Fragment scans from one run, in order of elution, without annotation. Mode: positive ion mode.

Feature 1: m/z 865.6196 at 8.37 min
190.1239:2 201.0855:2 216.1473:3 279.2365:2 315.0219:3 365.0814:2 371.2347:2 407.2354:2 413.3947:3 416.3654:2 453.3410:4 463.3264:2 630.5394:2 841.5776:2 862.7105:2 863.6273:3 863.6812:3 865.6152:100

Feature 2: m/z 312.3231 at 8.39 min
101.0569:1 116.0929:9 149.0605:6 163.1367:5 165.0880:6 209.1204:5 209.1981:7 211.1667:4 213.1626:7 251.0365:4 279.0729:1 293.2007:5 312.3223:100

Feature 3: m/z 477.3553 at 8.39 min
99.0507:7 121.0984:6 157.1231:6 163.0335:6 165.0357:10 196.1048:7 197.1617:5 219.0993:7 362.1813:6 407.2968:7 418.3935:5 440.3599:6 457.3764:6 475.2122:6 475.3211:12 475.3776:7 475.4266:5 477.3549:100

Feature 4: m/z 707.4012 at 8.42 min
175.1262:10 233.0497:7 319.2198:8 337.0976:22 365.1363:50 366.1305:10 383.2191:8 449.1470:6 605.3699:7 651.3279:13 683.0746:6 704.4852:10 704.5272:16 704.5665:8 705.4645:10 705.5289:8 705.5540:7 707.3976:100

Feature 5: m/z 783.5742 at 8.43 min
263.2370:18 295.2036:11 301.1286:11 337.1888:12 338.0942:15 393.2953:100 394.3059:28 395.3022:13 413.2755:25 425.3156:14 459.3379:12 525.3613:12 779.5314:22 779.5803:16 780.5272:36 780.5732:34 781.5552:15 783.5660:23

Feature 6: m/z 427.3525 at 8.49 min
109.0989:16 167.1061:11 175.1107:13 175.1444:12 191.0972:14 191.1566:10 229.1584:14 245.1913:12 275.2745:11 279.2161:11 309.2177:11 340.2401:15 345.3307:10 389.3054:13 394.3352:14 411.3428:19 425.3392:11 427.3498:100

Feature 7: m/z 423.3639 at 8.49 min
95.0827:67 119.0716:77 180.9877:88 191.1570:82 193.1501:65 217.1857:79 220.1800:72 241.1948:73 245.1862:66 251.1506:76 269.2251:94 270.2199:88 283.2547:89 327.2698:100 328.2852:65 341.1577:65 407.3104:80 421.3076:81

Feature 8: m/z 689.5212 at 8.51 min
99.0672:77 130.0892:72 158.1229:80 175.1064:80 261.0466:74 272.1890:95 316.0289:70 338.0968:69 349.2025:84 369.0705:72 426.3697:80 477.3591:69 481.3224:74 686.4862:100 686.7925:70 687.0739:74 687.4238:90 687.5214:75

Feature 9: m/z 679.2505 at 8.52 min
117.0948:11 182.0664:7 233.0760:11 337.0311:12 337.0940:38 338.1034:14 339.3455:7 351.2214:6 365.1378:100 366.1312:37 367.1410:15 389.2520:9 447.2982:10 451.3330:8 505.3211:9 677.2938:9 677.3792:6 677.4811:15

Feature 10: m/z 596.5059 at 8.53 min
95.0778:7 133.0878:14 177.0984:14 183.1719:7 261.2202:14 386.3789:8 406.3520:17 423.3704:9 535.4444:10 535.4576:11 576.4258:7 577.4764:12 579.4003:13 579.4802:42 580.4078:9 580.4864:30 593.4014:10 596.5060:100

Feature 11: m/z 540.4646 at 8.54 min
89.0586:10 105.0314:9 107.0835:11 115.1160:11 134.0819:10 138.0893:9 156.1048:10 173.1518:9 174.0799:9 183.2167:9 201.1280:9 223.1432:11 282.2761:14 385.3900:10 522.4346:10 537.4981:12 538.4184:14 540.4619:100

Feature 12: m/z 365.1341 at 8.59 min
171.1364:4 173.1335:5 347.3906:1 363.1884:4 363.2547:3 363.3406:3 365.1314:100

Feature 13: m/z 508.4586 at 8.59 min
109.0941:14 133.0895:31 139.0668:17 177.1182:21 195.1143:28 199.1218:15 239.1409:17 447.4112:25 448.3985:32 465.2747:14 491.1301:14 491.3454:23 491.3737:26 491.4164:100 492.4285:34 493.4249:15 505.3369:16 508.4532:14

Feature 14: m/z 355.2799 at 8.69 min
95.0795:7 114.0658:10 225.1962:7 228.1200:7 235.2339:5 295.2630:5 298.2274:7 313.2581:6 313.2951:14 314.3272:6 322.2012:13 336.2856:6 336.3305:4 353.3523:8 355.2760:100

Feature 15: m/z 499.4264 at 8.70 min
93.0730:39 97.0988:72 193.1672:45 211.1660:38 241.1401:29 263.2403:52 279.1862:26 281.2448:100 297.1988:36 299.2649:71 300.2583:32 303.1607:27 344.2906:28 438.3802:35 481.3781:54 481.4218:52 497.3472:56 497.4109:31

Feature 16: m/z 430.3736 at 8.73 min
95.0874:59 125.1297:74 143.0841:57 163.1070:84 175.1081:54 187.1445:59 214.1727:62 243.2084:66 252.1464:53 301.2761:50 315.2979:51 393.3168:100 394.3488:57 395.3662:70 410.3434:56 413.3536:59 413.3833:53 428.3718:86

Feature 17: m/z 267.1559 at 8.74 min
191.1325:11 267.1530:100

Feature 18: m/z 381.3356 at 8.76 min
98.9834:16 213.1610:72 280.2669:55 287.2357:45 313.9306:16 322.3205:72 343.1483:73 357.1967:55 364.3645:75 379.2948:100

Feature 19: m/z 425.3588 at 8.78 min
125.0570:8 153.0955:8 161.1274:8 168.1818:10 177.1543:7 180.9828:7 197.1185:9 197.2336:8 199.1443:9 241.1508:8 245.2146:17 263.2027:10 287.1472:8 391.4187:9 393.3092:10 409.3584:10 423.3639:41 425.3535:100

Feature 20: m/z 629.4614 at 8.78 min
90.0570:11 139.0586:13 201.1697:9 205.1576:9 211.0986:13 219.0935:11 251.1200:14 254.1956:9 291.1884:11 337.0987:9 345.1930:10 348.1828:9 349.3384:9 397.3458:11 411.3650:10 444.0157:9 627.4825:40 629.4640:100

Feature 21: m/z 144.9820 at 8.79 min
121.9484:18 121.9688:35 123.9675:12 144.9859:100

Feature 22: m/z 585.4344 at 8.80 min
139.0963:2 198.1837:3 223.0987:2 279.2113:2 290.2256:2 347.2513:3 381.3340:2 387.3106:2 393.3526:4 397.1442:2 405.3608:2 422.3490:2 428.3645:3 519.4445:2 571.4983:2 582.4455:3 583.4426:5 585.4349:100

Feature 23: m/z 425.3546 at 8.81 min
109.0973:11 121.1028:12 135.0942:18 141.0854:10 152.9945:10 173.1255:11 189.1579:10 193.1614:20 205.2016:15 213.2199:12 259.2106:21 265.1082:10 271.1745:10 279.3024:10 349.1648:10 405.3174:11 407.3636:10 425.3496:100

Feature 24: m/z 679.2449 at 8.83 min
125.0963:4 211.1273:4 213.1391:5 243.0927:4 255.0880:5 263.1295:5 337.0689:10 337.1002:39 338.1026:11 365.1331:100 366.0864:6 366.1344:21 367.1537:7 395.3593:7 413.3792:4 675.4924:5 676.4405:6 677.4568:9

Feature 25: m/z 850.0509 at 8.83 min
165.1267:11 181.0849:10 181.1175:12 227.9236:10 297.0901:11 319.9236:15 453.3591:12 505.3775:25 505.4140:17 506.3635:13 534.3841:10 655.9760:11 675.9916:22 807.9150:26 807.9956:100 809.0165:23 848.5344:14 850.0430:37

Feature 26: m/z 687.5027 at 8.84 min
87.0273:13 109.1042:10 135.0934:9 160.1451:9 175.1302:18 225.1692:12 263.1747:10 369.2277:10 401.2547:12 441.2471:11 511.3822:24 684.4832:14 684.5759:11 685.2795:16 685.3176:15 685.4377:100 685.5214:13 687.5109:61

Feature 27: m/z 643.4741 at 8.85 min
167.0704:2 172.0696:3 225.1570:2 249.1539:2 264.1595:2 266.2956:2 269.2027:2 340.2791:2 386.2007:2 412.3298:2 418.2536:3 437.2576:2 467.3844:2 468.3759:2 639.4659:2 640.4537:4 641.4800:9 643.4727:100

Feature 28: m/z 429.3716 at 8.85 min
95.0831:13 123.0843:8 136.1204:7 139.1301:8 161.0951:9 161.1305:12 169.0954:8 175.1103:7 176.1408:7 229.1892:7 257.1848:10 287.2702:8 310.2591:7 409.3783:7 411.3622:28 412.3651:14 427.3366:14 429.3672:100

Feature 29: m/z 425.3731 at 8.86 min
101.0562:11 107.0828:11 109.1059:16 153.1686:12 180.9913:15 189.1329:15 189.1595:19 192.1883:14 217.2003:13 227.1769:16 339.2608:11 339.3235:16 391.3651:11 408.3273:13 409.3327:11 423.3491:36 423.3965:18 425.3687:100

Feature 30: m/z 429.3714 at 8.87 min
111.1206:6 149.1013:6 159.1135:8 161.1282:6 173.1335:9 175.1122:7 177.1699:9 213.1564:12 271.2046:9 299.2436:8 358.2960:6 393.3643:7 411.3213:7 411.3667:21 412.3375:6 412.3660:8 427.3544:6 429.3662:100

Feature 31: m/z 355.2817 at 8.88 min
353.2798:21 355.2815:100

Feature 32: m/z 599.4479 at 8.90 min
136.1165:12 213.1764:12 217.2060:8 247.1191:12 303.3168:9 327.1978:9 347.3324:10 365.1299:14 395.3441:10 398.2494:9 411.3538:8 414.3975:9 423.3259:9 509.5022:10 596.4600:11 597.4419:26 597.5134:16 599.4401:100

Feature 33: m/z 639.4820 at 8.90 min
156.1087:5 157.0776:4 177.1729:6 193.0741:4 233.1368:5 235.0406:5 250.2042:4 347.1432:4 397.3385:10 407.3895:4 411.3773:5 579.4363:4 610.3489:4 636.4598:5 636.4993:4 637.4543:12 637.4984:5 639.4766:100

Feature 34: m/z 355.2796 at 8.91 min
195.1148:17 353.3708:7 355.2753:100

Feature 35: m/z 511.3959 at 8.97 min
164.1564:4 179.1070:4 181.1182:4 231.2108:3 254.2310:2 259.2000:3 264.2685:4 339.2973:4 343.8226:3 352.2065:3 469.3369:4 507.4195:4 508.3904:3 509.2047:3 509.3908:6 509.4349:12 509.4592:17 511.3949:100

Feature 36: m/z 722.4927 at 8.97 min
262.2513:10 327.0844:17 383.1436:36 439.2063:49 440.1996:21 495.2671:56 496.2430:18 496.2719:17 551.3326:46 552.3153:11 607.2953:10 607.3826:34 608.3745:17 608.4088:13 663.4506:100 664.4559:53 665.4775:11 685.4371:49

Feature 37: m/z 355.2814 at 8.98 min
131.0614:16 227.1278:15 240.0694:14 294.0558:13 310.8369:11 352.6754:8 352.9723:5 353.2507:11 353.3257:16 355.2796:100

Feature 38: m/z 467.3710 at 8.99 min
151.1470:3 161.0953:1 169.1348:2 183.1370:2 246.2302:2 256.0985:2 303.8073:1 355.0344:1 383.2716:1 393.3195:2 407.0967:2 446.3533:1 448.3497:1 449.3453:1 453.1932:1 465.2995:1 465.3644:2 467.3677:100

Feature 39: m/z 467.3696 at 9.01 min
107.0851:5 136.0842:2 154.0808:3 163.1530:2 171.1349:3 184.1606:3 184.2160:3 192.1015:2 217.1682:2 241.1951:2 303.2030:3 407.3115:2 407.3647:2 449.4192:2 450.0365:2 465.3177:2 465.3669:4 467.3695:100

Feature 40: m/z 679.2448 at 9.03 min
226.2124:4 267.1240:11 337.0245:6 337.1056:55 337.9855:4 338.0885:8 365.0683:7 365.1368:100 366.1404:34 366.1753:6 367.1140:4 367.1447:5 495.2322:4 498.3854:5 676.4791:5 677.4326:5 677.4957:15 677.6008:6

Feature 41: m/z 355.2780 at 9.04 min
131.0640:77 135.1176:83 173.1303:63 185.0780:72 185.1543:100 231.1221:99 267.2854:30 279.0883:46 303.8587:45 338.3176:70 338.3505:51 352.8929:38 353.1854:59 353.3181:49 353.3667:62

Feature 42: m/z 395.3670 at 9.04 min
105.0636:61 155.1040:67 161.1217:61 179.1819:68 187.1487:76 189.1666:56 202.9907:65 213.1241:100 215.1583:85 218.2056:52 229.2025:85 255.2117:50 273.2522:55 283.2444:50 284.2432:83 290.2709:59 376.3329:56 393.2588:49

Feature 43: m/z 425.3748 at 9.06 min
93.0638:15 109.0941:13 147.1090:21 149.1340:13 181.1647:13 189.1687:21 191.1700:11 215.1924:19 217.1983:17 266.9991:12 312.1055:12 405.3949:13 407.3568:20 408.3610:14 409.3816:11 423.2607:25 423.3472:58 425.3723:100

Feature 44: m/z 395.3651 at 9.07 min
95.0499:20 140.1542:36 158.1113:19 159.1244:23 160.1076:20 171.1075:21 189.1590:18 193.1702:18 199.1527:24 201.1663:28 213.1735:23 247.2457:17 327.2849:22 337.0605:17 337.1068:42 376.3501:28 378.3488:21 395.3624:100

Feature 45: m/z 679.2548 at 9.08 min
157.1294:4 189.1167:4 267.1183:6 337.1045:29 338.1071:5 339.1043:4 348.2568:4 365.0581:7 365.1339:100 366.1136:11 366.1415:17 367.1104:5 481.3464:4 495.3394:4 676.4919:5 676.5848:4 677.4684:12 677.4830:11

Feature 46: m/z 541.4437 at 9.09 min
144.0724:10 169.0542:10 173.0827:8 227.2185:7 255.2141:7 255.2280:8 257.2802:10 261.1542:7 267.1461:10 297.2356:13 384.3663:6 499.3036:10 522.3788:8 523.4271:9 538.5625:7 539.4089:18 539.4243:18 541.4379:100

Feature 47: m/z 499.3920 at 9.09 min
95.0899:6 127.0721:7 153.0511:8 213.0753:9 227.1507:7 255.2424:9 313.0629:8 425.3590:16 426.3641:8 439.4117:7 442.7066:7 467.3691:45 468.3817:21 497.2419:7 497.3206:12 497.3553:16 497.4131:100 499.3965:96

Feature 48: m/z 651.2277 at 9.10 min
127.0777:3 129.0957:3 204.0963:3 321.1344:3 334.2882:3 337.0230:4 337.1023:100 338.1058:17 339.0692:3 339.1198:6 379.2679:3 401.2537:3 410.3626:3 631.4369:3 647.5063:3 649.4229:4 649.4666:4 649.5146:5

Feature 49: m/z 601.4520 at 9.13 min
157.0864:8 175.1079:9 205.0770:9 233.2240:8 273.2215:12 287.1380:9 317.1664:100 318.1521:18 318.1740:22 319.2341:22 320.1879:10 325.2444:9 399.3475:8 411.3654:26 455.3530:9 598.4775:10 599.3964:11 599.4355:22

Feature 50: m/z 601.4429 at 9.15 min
109.1026:4 159.1125:4 185.1198:3 195.0999:4 214.9760:3 258.1822:3 291.1552:3 317.1729:33 318.1766:8 365.1303:5 393.3579:5 411.3601:100 412.3181:4 412.3698:32 413.3696:7 534.4477:4 599.4623:7 601.4489:25

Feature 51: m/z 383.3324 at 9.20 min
81.0749:74 91.0535:57 97.0947:55 135.0865:54 145.0871:37 161.1092:37 162.1009:49 163.0970:34 173.0876:50 175.0994:35 177.1273:32 183.1244:49 247.2485:100 253.1870:51 299.2739:37 324.2799:47 340.0497:37 381.3624:48

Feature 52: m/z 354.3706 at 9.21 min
128.0671:3 224.0797:1 257.9249:2 278.2827:2 280.7438:2 284.2530:1 297.1887:2 333.9956:1 352.1553:1 352.2287:5 354.3681:100

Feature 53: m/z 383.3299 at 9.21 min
125.0956:23 177.1669:16 181.0923:10 247.2052:13 247.2319:15 294.2300:19 312.3289:22 325.2478:22 339.3230:21 368.3929:4 369.4019:11 381.3382:33 383.3289:100

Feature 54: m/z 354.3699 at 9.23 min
82.0694:14 128.0722:3 151.0706:15 354.3669:100

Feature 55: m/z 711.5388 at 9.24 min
115.1153:11 132.1095:10 176.1589:10 191.0953:10 227.2019:12 233.0767:14 235.8562:11 337.2158:12 365.1045:12 365.1385:17 366.1374:36 394.2111:14 429.3213:10 429.3804:11 708.5241:10 709.4811:10 709.5672:22 711.5467:100

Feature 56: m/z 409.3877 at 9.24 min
123.1222:70 128.0710:74 137.1308:75 159.1261:81 161.1315:99 175.1257:62 183.1994:62 201.1195:100 204.1767:94 216.1616:78 216.1817:61 257.0268:54 257.2285:58 269.2279:96 284.2459:78 299.1598:54 313.2437:74 315.1964:72

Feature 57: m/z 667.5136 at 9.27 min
114.9458:8 141.1631:9 212.1400:7 323.2881:8 337.1110:10 385.2487:7 411.2946:6 439.1956:12 496.2830:7 496.3841:8 503.3118:9 619.3952:6 664.4573:11 664.4926:8 665.4958:21 665.5313:14 665.6182:7 667.5112:100

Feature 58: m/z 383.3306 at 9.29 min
139.1398:10 152.1186:17 173.1284:9 187.1432:15 193.2017:18 237.1611:6 264.2356:15 338.2818:19 338.3376:8 373.3859:8 381.3200:9 381.3659:10 383.3256:100

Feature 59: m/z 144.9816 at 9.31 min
103.9528:15 121.9656:100 131.9377:12 144.9811:88

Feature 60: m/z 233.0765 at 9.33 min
233.0001:6 233.0788:100 233.1223:14

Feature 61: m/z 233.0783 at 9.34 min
79.7735:9 88.0018:7 233.0757:100

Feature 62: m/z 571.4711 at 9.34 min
147.1164:3 199.1386:8 206.1095:3 220.2078:3 233.1366:3 250.1865:4 261.1631:4 312.2596:3 343.0254:3 395.9425:3 397.3616:3 410.7115:3 411.2689:5 411.3614:100 412.3586:19 413.3544:7 569.3621:3 569.4726:3

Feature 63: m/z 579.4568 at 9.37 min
109.0457:4 149.1193:3 150.0704:6 197.1624:4 211.1447:4 227.1612:4 233.1500:4 256.1180:4 267.1570:8 277.2023:4 279.2316:4 296.1861:4 363.3228:4 389.2548:4 576.5003:5 577.4424:18 577.4871:20 579.4583:100

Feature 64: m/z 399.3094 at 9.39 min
85.1030:11 111.1205:10 133.0949:9 147.0884:7 149.1288:11 161.0884:8 163.1150:9 171.0627:11 176.1113:7 176.9887:7 183.1172:8 228.1804:8 253.2016:7 257.1951:7 261.2568:17 299.1541:7 397.3515:100 399.3094:56

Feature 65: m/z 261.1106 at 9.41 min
197.9644:11 261.1087:100

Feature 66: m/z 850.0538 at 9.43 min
164.1418:12 204.1158:10 207.9217:12 227.1931:13 231.1363:10 341.2696:10 451.9630:12 580.3327:10 676.9806:12 791.6948:10 807.9136:11 808.0140:100 846.5810:22 846.6415:28 847.6154:18 847.6389:19 847.6880:11 850.0557:37

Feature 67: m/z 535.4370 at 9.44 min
127.0774:23 163.1135:22 165.0674:15 179.0710:15 191.0637:13 251.2380:18 261.0807:18 264.2651:36 268.2899:22 281.2833:27 282.2745:26 301.8047:15 323.2632:15 416.2162:13 454.8008:19 518.4076:14 519.4226:19 535.4315:100

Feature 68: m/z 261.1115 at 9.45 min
147.1188:15 184.0969:8 201.0430:9 228.1311:7 261.1117:100

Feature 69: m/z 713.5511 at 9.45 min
87.0251:8 109.1034:8 117.0827:10 145.0886:7 166.1311:10 175.1345:15 195.1499:8 233.1727:7 255.1582:7 368.3184:6 369.3188:7 389.1438:7 413.2617:8 417.2963:7 447.3094:6 513.3870:8 711.5485:17 713.5547:100

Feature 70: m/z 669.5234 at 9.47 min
116.0626:4 163.0719:4 169.1503:4 177.1384:4 193.1594:4 243.2010:3 261.1037:3 267.1486:4 301.2029:3 305.2541:4 323.2418:4 344.1983:4 411.3673:3 425.2942:4 480.2119:4 667.4769:5 667.5530:11 669.5271:100

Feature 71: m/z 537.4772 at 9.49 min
109.0871:21 135.1121:21 193.1300:34 195.1617:24 226.2067:31 245.2109:36 252.1898:30 252.2674:22 257.2340:20 263.2106:20 264.2685:69 295.2500:23 518.4905:25 519.5190:22 521.4995:20 535.3251:22 535.3969:20 537.4835:100

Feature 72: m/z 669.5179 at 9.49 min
118.0781:4 119.0763:4 123.1218:4 218.1690:5 227.1823:9 228.1878:7 267.1622:4 312.2869:4 342.1627:4 365.1298:5 370.2311:5 386.2250:5 448.3716:5 467.3811:5 665.3065:5 666.5228:7 667.5143:12 669.5261:100

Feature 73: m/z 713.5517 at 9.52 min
99.0815:8 115.0727:4 117.0910:6 160.1529:4 163.1131:4 173.1536:4 175.1332:10 233.1772:5 251.1848:4 398.2833:4 452.3005:5 487.3318:4 524.4021:4 693.5570:4 710.2460:4 710.4686:5 711.5486:8 713.5520:100

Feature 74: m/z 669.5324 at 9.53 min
118.0939:5 267.2434:5 274.2085:6 323.2336:10 324.2560:5 366.1171:6 382.2879:7 383.2712:5 419.3145:5 431.2847:5 470.3321:5 604.3678:5 631.5428:5 636.4597:5 666.5312:8 667.4020:6 667.5119:20 669.5303:100

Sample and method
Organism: Homo sapiens
Acquired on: maXis
Preparation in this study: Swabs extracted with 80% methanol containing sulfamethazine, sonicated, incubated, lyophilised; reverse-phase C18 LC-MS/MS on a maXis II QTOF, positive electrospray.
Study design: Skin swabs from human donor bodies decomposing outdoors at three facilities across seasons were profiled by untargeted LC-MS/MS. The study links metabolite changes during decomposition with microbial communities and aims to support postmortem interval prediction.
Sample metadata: clinical group: deceased; treatment: decomposition of donor body outdoors; method: reverse phase C18, positive ESI, maXis II; extract: 80% methanol; material: skin swab
Title: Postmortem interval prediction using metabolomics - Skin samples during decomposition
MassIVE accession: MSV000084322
